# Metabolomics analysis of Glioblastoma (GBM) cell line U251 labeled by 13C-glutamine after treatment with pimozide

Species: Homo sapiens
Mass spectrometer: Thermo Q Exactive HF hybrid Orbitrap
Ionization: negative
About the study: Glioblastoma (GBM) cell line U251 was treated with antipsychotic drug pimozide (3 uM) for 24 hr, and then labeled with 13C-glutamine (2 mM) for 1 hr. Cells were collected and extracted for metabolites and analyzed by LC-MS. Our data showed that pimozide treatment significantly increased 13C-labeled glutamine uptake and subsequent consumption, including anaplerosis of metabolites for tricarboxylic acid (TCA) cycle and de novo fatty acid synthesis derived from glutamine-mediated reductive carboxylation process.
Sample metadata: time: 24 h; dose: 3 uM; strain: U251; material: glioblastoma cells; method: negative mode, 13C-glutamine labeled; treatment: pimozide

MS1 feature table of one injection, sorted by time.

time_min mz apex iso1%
8.40 210.931 5.4e5 -
8.40 286.911 2.8e5 -
8.40 208.934 1.2e6 -
8.41 482.960 1.1e6 -
8.41 368.999 6.5e5 9
8.41 176.936 2.1e5 -
8.43 504.942 2.0e5 -
8.45 399.009 2.2e5 9
8.49 134.865 3.8e5 -
8.49 132.868 3.8e5 -
8.59 213.085 9.7e5 8
8.59 232.924 2.8e5 -
8.59 87.009 2.6e5 -
8.59 319.063 1.8e5 -
8.59 227.101 1.7e5 -
8.60 264.951 6.8e5 -
8.63 225.099 1.8e5 -
8.63 304.063 1.7e5 -
8.69 222.049 1.0e6 7
8.69 93.046 2.1e5 -
8.69 236.065 1.8e5 -
8.70 155.059 2.3e5 -
8.70 309.131 4.3e5 14
8.70 328.027 4.4e5 17
8.70 331.113 2.2e5 20
8.70 110.072 1.7e5 -
8.72 421.158 2.2e5 25
8.72 388.944 1.7e5 -
8.74 241.091 1.0e6 8
8.74 307.151 2.2e5 -
8.74 131.083 1.1e6 5
8.79 326.940 2.6e5 22
8.80 224.989 6.5e5 -
8.80 618.921 4.3e5 18
8.80 567.915 3.7e5 22
8.80 558.899 3.1e5 15
8.80 165.019 3.0e5 7
8.80 119.035 2.6e5 -
8.80 485.198 4.6e5 -
8.81 303.069 5.3e5 -
8.81 396.097 1.8e5 23
8.81 323.146 2.6e5 -
8.81 134.047 4.3e5 -
8.82 304.063 1.5e6 11
8.82 329.085 4.8e5 12
8.82 326.110 3.3e5 15
8.82 203.002 1.7e5 -
8.85 115.040 2.1e5 -
8.90 216.087 5.8e5 -
8.91 303.050 3.0e5 -
8.91 117.056 2.6e5 4
8.91 267.073 1.7e6 11
8.91 350.071 1.8e5 -
8.93 657.188 2.0e5 27
8.98 267.016 2.9e5 -
8.98 226.985 1.6e6 -
9.03 72.993 2.3e5 -
9.03 227.985 1.9e5 -
9.07 134.865 3.6e5 -
9.10 132.868 3.8e5 -
9.16 292.070 6.4e5 -
9.17 294.067 2.2e5 13
9.18 256.093 2.0e5 -
9.18 190.018 3.1e5 -
9.18 245.114 2.5e5 12
9.21 147.045 4.4e5 -
9.21 232.059 1.4e6 -
9.21 248.033 2.1e5 8
9.21 260.059 3.7e5 16
9.22 195.013 5.1e5 7
9.22 142.982 5.8e5 -
9.22 338.036 4.3e5 16
9.22 246.074 3.1e5 -
9.23 156.997 1.9e5 -
9.23 96.976 2.6e5 -
9.32 309.112 2.7e5 -
9.36 131.035 1.1e6 6
9.42 481.976 4.4e5 -
9.54 191.082 1.9e5 -
9.55 382.550 1.8e5 -
9.65 286.911 3.3e5 -
9.65 277.059 2.8e5 11
9.68 60.016 2.9e5 -
9.69 132.953 1.9e5 -
9.69 208.934 1.1e6 -
9.69 288.908 2.1e5 -
9.70 155.002 7.2e5 -
9.82 72.993 2.4e5 -
9.86 278.114 3.8e5 -
9.86 293.113 2.2e5 17
9.91 210.931 7.0e5 -
9.92 150.007 4.1e5 -
9.92 306.957 2.8e5 -
9.92 302.966 5.0e5 -
9.92 304.962 4.9e5 -
9.92 212.927 2.3e5 -
9.94 228.980 1.3e6 -
9.94 246.990 1.8e5 -
9.94 170.014 1.7e5 -
9.95 176.949 2.1e5 -
9.95 155.874 1.8e5 -
10.00 392.068 6.3e5 21
10.00 495.101 1.9e5 38
10.00 236.060 2.0e5 -
10.02 351.110 1.7e5 -
10.04 88.040 4.1e5 -
10.04 302.064 2.4e5 -
10.04 318.082 1.9e5 -
10.04 459.195 1.4e6 21
10.04 286.090 1.3e6 12
10.04 281.098 6.6e5 -
10.04 300.106 5.0e5 14
10.04 60.016 4.0e5 -
10.04 146.082 7.6e5 5
10.04 370.135 2.9e5 24
10.04 388.142 2.6e5 -
10.04 332.095 5.1e5 -
10.04 408.078 2.9e5 -
10.04 316.082 1.9e5 -
10.05 331.103 6.4e5 -
10.05 74.913 2.5e5 -
10.06 350.107 9.1e5 -
10.06 349.114 3.4e5 -
10.07 521.982 4.1e5 -
10.10 392.068 6.3e5 21
10.16 172.012 1.7e5 -
10.18 212.927 2.5e5 -
10.19 204.087 4.1e5 -
10.21 306.957 3.1e5 -
10.22 134.865 4.3e5 -
10.23 144.978 5.4e5 -
10.27 248.986 3.6e5 -
10.28 100.968 1.8e5 -
10.31 176.949 2.0e5 -
10.32 132.868 4.4e5 -
10.37 172.009 2.1e5 -
10.46 132.953 1.8e5 -
10.47 176.039 3.9e5 -
10.50 145.051 5.0e5 -
10.65 157.872 1.9e5 -
10.70 217.003 4.0e5 -
10.70 60.016 3.8e5 -
10.71 202.987 1.5e6 -
10.71 155.874 2.5e5 -
10.76 174.956 7.8e5 -
10.83 271.069 2.9e5 -
10.83 299.022 8.1e5 -
10.83 301.017 1.8e5 19
10.83 229.980 1.7e5 -
10.84 259.130 4.1e5 13
10.84 297.026 3.3e5 -
10.84 175.061 1.9e5 -
10.84 246.990 2.1e5 -
10.84 170.014 1.9e5 -
10.84 228.980 1.5e6 -
10.84 230.976 2.6e5 -
10.84 173.006 1.8e5 -
10.85 302.966 6.2e5 -
10.85 304.962 5.6e5 -
10.89 332.058 4.5e5 14
10.89 342.087 3.2e5 -
10.90 181.051 2.4e5 12
10.91 211.040 6.8e5 -
10.92 288.908 2.4e5 -
10.99 210.931 8.0e5 -
11.01 286.911 3.8e5 -
11.06 208.934 1.4e6 -
11.09 259.130 4.1e5 -
11.22 159.979 2.3e5 -
11.22 170.833 2.7e5 -
11.23 158.978 1.6e6 -
11.24 160.976 2.8e5 -
11.24 188.011 8.9e5 -
11.25 189.007 7.8e5 -
11.29 144.999 2.5e5 -
11.30 130.957 2.4e5 -
11.32 201.025 1.7e6 16
11.34 169.995 1.7e5 -
11.40 172.831 2.0e5 -
11.44 168.836 1.8e5 -
11.47 189.077 2.9e5 10
11.54 61.988 1.4e6 -
11.69 60.016 4.0e5 -
11.87 201.077 2.3e5 -
11.87 157.087 2.3e5 7
11.95 218.103 6.8e5 -
12.13 286.911 2.1e5 -
12.19 218.103 1.1e6 -
12.19 224.989 7.8e5 -
12.19 159.066 6.8e5 8
12.19 171.066 2.5e5 11
12.19 357.994 2.2e5 -
12.19 269.012 2.0e5 -
12.19 235.044 1.7e5 -
12.19 195.013 8.4e5 -
12.19 148.011 3.1e5 -
12.19 207.033 2.0e5 -
12.19 298.028 1.8e5 -
12.19 337.057 1.8e5 -
12.20 193.017 8.3e5 -
